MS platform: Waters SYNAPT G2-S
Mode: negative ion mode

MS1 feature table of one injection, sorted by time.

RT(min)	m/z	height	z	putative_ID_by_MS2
1.84	243.0447	8.5e2	-
1.92	203.0828	1.5e4	-
1.92	271.0705	7.0e3	-
1.92	225.0639	2.1e3	-
1.98	181.0507	5.1e3	-
1.98	227.1402	3.1e3	-
2.04	172.9913	8.5e2	-
2.12	212.0026	1.3e3	-
2.17	255.0883	1.5e3	-
2.17	597.3058	9.6e2	1
2.25	226.0701	1.5e3	-
2.25	178.0508	9.1e2	-
2.31	571.2905	1.5e3	1
2.39	121.0297	3.0e3	-
2.39	317.1150	9.3e2	-
2.58	476.0775	9.7e2	-
2.64	172.0979	1.0e4	-
2.64	207.0124	6.7e3	-
2.64	130.0873	6.2e3	-
2.64	195.0645	3.1e3	-
2.64	240.0863	2.5e3	-
2.64	599.3216	8.8e2	1
2.91	165.9788	5.0e3	-
2.97	229.9413	2.4e3	-
3.24	337.0394	4.2e3	1
3.24	144.0454	3.2e3	-
3.38	165.9791	3.3e3	-
3.44	151.9233	9.3e2	-
3.52	180.9729	1.3e3	-
3.57	187.0976	6.7e3	-
3.57	209.0799	4.8e3	-
3.57	243.8801	9.1e2	-
3.65	321.0443	2.8e4	1
3.65	343.0266	2.3e3	-
3.71	112.9853	3.8e3	-
3.71	146.9610	9.9e2	-
3.79	289.8857	1.1e3	-
3.85	452.9236	1.0e3	-
3.98	101.9406	9.3e2	-
4.37	242.9438	1.5e3	-
4.37	134.0609	1.0e3	-
4.51	384.9355	1.2e3	-
4.64	378.9188	8.4e2	-
4.72	145.9307	2.9e3	-
4.72	377.0696	1.4e3	-
4.78	235.9261	1.6e3	-
4.78	310.9313	9.2e2	-
4.84	239.9032	2.6e3	-
4.92	209.0945	8.9e3	1
4.97	248.9607	2.9e3	-
5.05	130.9661	2.2e3	-
5.05	316.9482	1.9e3	1
5.19	174.9560	5.7e3	-
5.38	165.9791	7.5e4	1
5.38	394.8880	6.4e3	1
5.38	134.0068	3.1e3	-
5.57	213.1133	1.1e4	-	C11H17O4-
5.57	195.9131	1.1e3	-
5.71	252.0879	5.1e3	-
5.71	223.0958	1.0e3	-
5.91	725.3869	1.1e3	1
5.91	701.3528	8.6e2	1
5.99	723.3744	1.8e3	1
5.99	697.3582	1.1e3	1
6.04	329.1148	2.8e3	-
6.04	821.4106	2.2e3	1
6.04	828.5001	1.4e3	1
6.04	848.5316	1.4e3	1
6.04	634.3374	1.2e3	1
6.04	636.3507	9.4e2	1
6.04	608.3221	9.3e2	1
6.04	765.3849	8.6e2	1
6.12	830.5201	2.0e3	1
6.12	826.4885	1.4e3	1
6.18	510.2547	2.0e3	-
6.18	747.5668	1.9e3	1
6.18	687.5482	9.9e2	-
6.18	749.3925	9.8e2	1
6.24	514.2856	3.2e6	1
6.24	582.2732	1.2e5	1
6.24	650.2615	1.5e4	-
6.24	812.5111	1.1e3	-
6.32	296.6173	2.4e4	2
6.32	309.1017	1.7e4	-
6.32	313.1197	1.0e4	-
6.32	800.5472	1.3e3	1
6.32	770.5662	9.6e2	-
6.38	512.2700	2.6e5	1
6.38	580.2573	1.7e4	-
6.38	802.5621	1.1e4	1
6.38	826.5620	4.9e3	1
6.38	736.4939	3.0e3	1
6.38	824.5476	1.5e3	1
6.38	760.4951	1.3e3	1
6.38	774.5332	1.2e3	1
6.38	776.5462	9.9e2	-
6.38	712.4938	9.0e2	1
6.46	762.5097	3.3e4	1	PE 38:6, C43H74NO8P [M-H]-
6.46	764.5236	1.5e4	1
6.46	738.5091	1.3e4	1
6.46	714.5096	1.0e4	1	PE 34:2, C39H74NO8P [M-H]-
6.46	804.5763	9.7e3	1
6.46	830.4979	5.4e3	1
6.46	828.5761	3.8e3	1
6.46	663.3406	1.5e3	-
6.46	846.4816	8.5e2	1
6.52	742.5404	1.6e4	1
6.52	790.5405	1.2e4	1	PE 40:6, C45H78NO8P [M-H]-
6.52	740.5237	9.0e3	1
6.52	788.5258	6.8e3	1
6.52	830.5931	6.3e3	1
6.52	716.5237	4.2e3	1
6.52	237.1116	1.6e3	-
6.52	745.5577	1.2e3	-
6.52	804.4808	9.4e2	-
6.60	766.5407	3.6e4	1
6.66	498.2904	4.0e5	1
6.66	833.5202	2.8e4	-
6.66	281.1426	2.0e3	-
6.66	547.2924	1.5e3	1
6.72	514.2864	6.0e6	1
6.72	582.2731	9.7e4	1
6.80	309.1023	2.0e4	-
6.80	267.1142	3.9e3	-
6.80	357.1432	2.1e3	-
6.80	649.3613	2.0e3	1
6.86	496.2752	1.3e4	1
6.86	832.5128	4.5e3	-
6.86	564.2624	1.1e3	-
6.86	581.3119	9.2e2	-
6.94	533.3131	2.5e4	-
6.94	329.2341	3.5e3	-
6.94	545.2793	1.6e3	-
6.94	178.0668	1.4e3	-
7.00	808.5125	5.7e3	-
7.00	647.3436	2.3e3	-
7.00	323.1538	8.6e2	-
7.08	407.2804	5.4e4	-
7.08	453.2862	2.7e4	-
7.08	475.2681	1.4e4	-
7.08	748.5192	2.6e3	-
7.08	571.2901	2.3e3	1
7.08	153.0920	1.2e3	-
7.14	267.1138	4.9e4	-
7.14	566.2783	1.9e4	-
7.14	453.2163	3.8e3	-
7.14	327.2179	9.8e2	-
7.20	498.2904	4.8e5	1
7.20	533.3124	1.4e4	-
7.20	405.2643	7.6e3	-
7.20	531.2997	5.3e3	-
7.20	809.5178	2.5e3	-
7.20	473.2525	2.3e3	-
7.20	487.3081	2.0e3	-
7.20	543.2969	1.1e3	-
7.20	830.5216	1.1e3	-
7.28	223.1343	5.6e3	-
7.28	667.3091	3.7e3	1
7.28	597.3062	1.5e3	1
7.28	381.2313	1.5e3	-
7.28	371.1574	1.1e3	-
7.28	771.5745	8.8e2	-
7.34	599.3216	7.8e4	1	LPI 18:0, C27H53O12P [M-H]-
7.34	423.1700	7.5e3	-
7.34	782.4984	4.9e3	1
7.34	325.1483	2.1e3	-
7.42	501.3233	2.7e4	-
7.42	305.2159	6.1e3	1
7.42	279.1268	3.3e3	-
7.42	249.1527	1.1e3	-
7.48	768.5517	7.2e3	-
7.48	453.2176	6.3e3	-
7.48	713.3527	1.0e3	-
7.48	749.9373	8.5e2	2
7.56	267.1145	8.3e4	-
7.56	293.1771	5.3e3	-
7.56	283.1108	4.8e3	-
7.56	261.1498	2.8e3	-
7.56	753.3845	2.4e3	-
7.56	258.0855	2.3e3	2
7.56	341.1793	1.5e3	-
7.56	339.1648	1.5e3	-
7.56	363.1816	1.1e3	-
7.56	780.5567	9.6e2	-
7.56	709.4014	8.9e2	-
7.62	631.3505	1.2e4	1
7.62	437.1864	6.0e3	-
7.62	311.2228	2.9e3	-
7.62	277.1816	2.5e3	-
7.62	471.3118	2.5e3	-
7.62	309.1739	1.8e3	-
7.62	353.2159	1.1e3	-
7.62	710.4052	1.1e3	-
7.68	451.2015	1.8e4	1
7.68	769.5576	2.6e3	-
7.68	185.0749	1.3e3	-
7.68	780.9717	1.2e3	2
7.68	779.9624	1.1e3	-
7.68	485.3290	1.1e3	-
7.68	602.3301	1.0e3	-
